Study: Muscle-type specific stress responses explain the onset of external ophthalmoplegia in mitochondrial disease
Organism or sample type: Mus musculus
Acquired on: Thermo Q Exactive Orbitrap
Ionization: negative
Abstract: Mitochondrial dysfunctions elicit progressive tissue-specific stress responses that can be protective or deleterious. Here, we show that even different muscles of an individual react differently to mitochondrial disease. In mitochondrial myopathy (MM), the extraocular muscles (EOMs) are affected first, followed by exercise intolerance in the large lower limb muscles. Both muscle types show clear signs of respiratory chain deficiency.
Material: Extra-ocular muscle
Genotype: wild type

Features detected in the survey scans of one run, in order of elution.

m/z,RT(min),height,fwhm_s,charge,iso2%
100.002,12.31,6.2e5,29,-,-
484.850,12.31,2.8e5,23,-,-
184.968,12.35,4.2e6,57,-,-
334.896,12.35,2.1e6,35,-,-
263.038,12.35,1.8e6,12,-,-
60.988,12.35,1.6e6,21,-,-
60.998,12.35,1.0e6,9,-,-
414.862,12.35,3.1e5,15,-,-
294.904,12.36,4.2e6,39,-,-
201.038,12.36,2.6e6,12,-,-
400.868,12.36,1.5e6,30,-,-
245.028,12.36,1.1e6,12,-,-
299.015,12.36,9.9e5,13,-,-
436.844,12.36,8.8e5,22,-,-
356.904,12.36,8.3e5,33,-,-
359.120,12.36,5.9e5,9,-,-
378.886,12.36,5.3e5,25,-,-
115.004,12.38,6.3e5,7,-,-
161.046,12.38,5.5e5,13,-,-
140.978,12.40,1.5e6,47,-,-
241.030,12.40,1.1e6,11,-,-
285.020,12.40,1.0e6,12,-,-
154.062,12.40,6.5e5,52,-,-
440.886,12.40,5.2e5,21,-,-
219.049,12.40,5.0e5,15,-,-
60.930,12.40,3.9e5,28,-,-
129.017,12.40,3.3e5,39,-,-
60.968,12.40,2.4e5,9,-,-
80.012,12.42,4.6e6,39,-,-
206.950,12.42,2.7e6,43,-,-
272.922,12.42,2.5e6,41,-,-
362.051,12.42,1.3e6,13,1,-
60.981,12.42,1.3e6,8,-,-
145.984,12.42,1.0e6,45,-,-
312.914,12.42,9.6e5,34,-,-
320.997,12.42,5.0e5,15,-,-
506.831,12.42,3.1e5,16,-,-
176.044,12.42,1.8e5,8,-,-
180.522,12.44,5.4e5,8,-,-
384.033,12.44,5.3e5,9,-,-
406.015,12.44,3.6e5,9,-,-
60.989,12.46,2.2e6,5,-,-
60.998,12.46,1.9e6,5,-,-
357.000,12.46,2.0e5,7,-,-
80.012,12.48,4.1e6,6,-,-
90.972,12.48,3.1e5,9,-,-
151.038,12.50,1.2e6,12,-,-
285.073,12.50,6.0e5,12,-,-
260.033,12.50,5.0e5,11,-,-
386.969,12.50,2.9e5,5,-,-
59.997,12.50,2.8e5,110,-,-
242.965,12.50,2.8e5,15,-,-
303.084,12.52,3.7e6,11,1,-
60.988,12.52,1.8e6,9,-,-
160.962,12.52,1.6e6,12,-,-
281.004,12.52,8.6e5,14,-,-
212.955,12.52,7.2e5,14,-,-
220.983,12.52,6.0e5,13,-,-
196.989,12.52,3.0e5,13,-,-
102.056,12.52,3.0e5,33,-,-
440.860,12.54,4.8e5,26,-,-
665.216,12.54,4.1e5,18,-,-
378.982,12.54,2.5e5,9,-,-
59.025,12.54,2.2e5,40,-,-
325.066,12.56,1.1e6,12,-,-
347.048,12.56,5.2e5,12,-,-
130.033,12.56,4.3e5,12,-,-
302.986,12.56,3.5e5,13,-,-
144.975,12.58,3.4e6,70,-,-
190.944,12.58,3.1e5,30,-,-
80.012,12.60,4.2e6,5,-,-
250.940,12.60,3.6e5,35,-,-
189.943,12.62,5.6e5,33,-,-
80.012,12.68,4.3e6,22,-,-
305.068,12.68,5.3e5,8,-,-
611.147,12.68,3.7e5,8,-,-
254.982,12.72,3.6e5,14,-,-
166.054,12.72,2.8e5,6,-,-
128.035,12.72,1.8e5,7,-,-
102.990,12.74,2.9e5,15,-,-
156.943,12.76,3.9e5,55,-,-
74.025,12.79,2.4e5,11,-,-
213.078,12.79,2.2e5,18,-,-
237.124,12.81,2.7e5,14,-,-
96.989,12.81,2.3e5,18,-,-
288.896,12.89,2.8e5,8,-,-
167.961,12.89,2.1e5,8,-,-
310.877,12.93,3.6e5,27,-,-
102.056,12.93,2.8e5,32,-,-
178.934,12.93,2.6e5,7,-,-
166.054,12.93,1.8e5,8,-,-
244.906,12.97,7.2e5,25,-,-
115.077,12.99,3.4e5,39,-,-
56.996,13.01,4.4e6,14,-,-
85.030,13.05,3.4e5,39,-,-
213.078,13.05,2.6e5,9,-,-
74.994,13.05,1.9e5,12,-,-
288.896,13.09,3.5e5,10,-,-
91.029,13.09,1.5e5,6,-,-
174.918,13.13,5.5e5,19,-,-
139.976,13.15,3.3e6,11,-,-
260.880,13.15,5.9e5,31,-,-
240.890,13.15,3.8e5,19,-,-
204.913,13.17,2.3e6,27,-,-
135.066,13.17,1.0e6,11,-,-
88.988,13.17,3.1e5,21,-,-
140.940,13.17,2.2e5,10,-,-
138.942,13.21,2.2e6,57,-,-
173.009,13.21,9.2e5,12,-,-
304.870,13.21,3.9e5,24,-,-
129.019,13.23,4.0e5,15,-,-
74.025,13.23,3.0e5,13,-,-
182.931,13.25,2.7e6,56,-,-
118.942,13.25,7.3e5,10,-,-
174.909,13.25,3.5e5,8,-,-
96.961,13.27,2.5e6,10,-,-
60.988,13.27,1.9e6,6,-,-
134.916,13.27,1.2e6,9,-,-
103.015,13.27,2.0e5,15,-,-
200.942,13.29,6.9e5,34,-,-
61.044,13.29,4.9e5,18,-,-
95.986,13.33,4.9e6,14,-,-
196.926,13.33,4.9e5,37,-,-
172.917,13.35,4.4e5,80,-,-
156.952,13.35,2.8e5,21,-,-
220.887,13.37,3.7e6,40,-,-
237.124,13.39,3.2e5,6,-,-
91.022,13.41,1.4e6,184,-,-
276.854,13.43,7.3e5,33,-,-
183.965,13.43,6.0e5,41,-,-
89.024,13.43,3.2e5,21,-,-
256.864,13.43,2.9e5,25,-,-
320.844,13.45,9.0e5,37,-,-
134.926,13.45,6.7e5,47,-,-
222.885,13.47,7.4e5,20,-,-
60.997,13.49,2.0e6,15,-,-
177.931,13.49,4.8e5,35,-,-
342.826,13.49,4.4e5,9,-,-
101.025,13.49,3.6e5,25,-,-
322.842,13.49,2.6e5,19,-,-
382.844,13.49,2.5e5,14,-,-
216.916,13.51,7.2e5,37,-,-
282.887,13.51,5.2e5,40,-,-
358.799,13.51,4.9e5,21,-,-
200.903,13.53,1.2e6,33,-,-
234.882,13.53,3.8e5,9,-,-
161.958,13.53,3.5e5,40,-,-
218.914,13.53,2.2e5,7,-,-
119.002,13.57,6.4e5,26,-,-
190.892,13.57,4.8e5,34,-,-
398.818,13.57,4.3e5,26,-,-
420.800,13.57,3.8e5,31,-,-
300.860,13.57,2.9e5,18,-,-
213.078,13.57,2.4e5,34,-,-
179.056,13.57,2.4e5,5,-,-
62.013,13.59,2.9e5,11,-,-
60.998,13.60,1.5e6,8,-,-
336.818,13.60,1.2e6,31,-,-
272.837,13.60,4.7e5,24,-,-
436.774,13.60,4.1e5,22,-,-
298.862,13.62,1.1e6,34,-,-
97.984,13.62,6.7e5,45,-,-
59.025,13.62,1.6e5,11,-,-
154.915,13.64,2.5e6,38,-,-
238.859,13.64,1.2e6,30,-,-
292.828,13.64,5.5e5,24,-,-
338.816,13.64,5.4e5,21,-,-
161.953,13.64,3.1e5,15,-,-
162.948,13.66,7.2e5,33,-,-
156.939,13.66,2.4e5,12,-,-
254.872,13.68,5.7e5,24,-,-
103.015,13.68,2.2e5,38,-,-
141.974,13.70,6.6e5,53,-,-
72.970,13.72,2.4e6,52,-,-
160.953,13.72,2.9e5,17,-,-
118.958,13.74,1.1e6,39,-,-
260.905,13.74,8.0e5,37,-,-
74.025,13.74,2.7e5,14,-,-
156.914,13.78,4.4e5,41,-,-
133.014,13.78,1.9e5,17,-,-
84.009,13.82,9.9e5,248,-,-
75.009,13.84,3.5e5,13,-,-
85.030,13.84,2.9e5,74,-,-
102.056,13.84,2.9e5,50,-,-
91.649,13.90,1.9e5,11,-,-
61.997,13.94,1.3e6,8,-,-
143.108,13.94,5.6e5,43,-,-
60.988,13.96,2.0e6,7,-,-
156.939,13.96,1.7e5,12,-,-
135.066,14.00,9.3e5,171,-,-
59.025,14.10,1.6e5,8,-,-
179.056,14.10,1.6e5,20,-,-
60.988,14.12,1.3e6,12,-,-
61.006,14.14,4.2e6,5,-,-
60.988,14.14,1.7e6,18,-,-
61.006,14.16,2.6e6,6,-,-
213.078,14.30,3.3e5,25,-,-
75.009,14.32,3.6e5,26,-,-
129.092,14.32,2.2e5,37,-,-
116.960,14.36,3.7e6,11,-,-
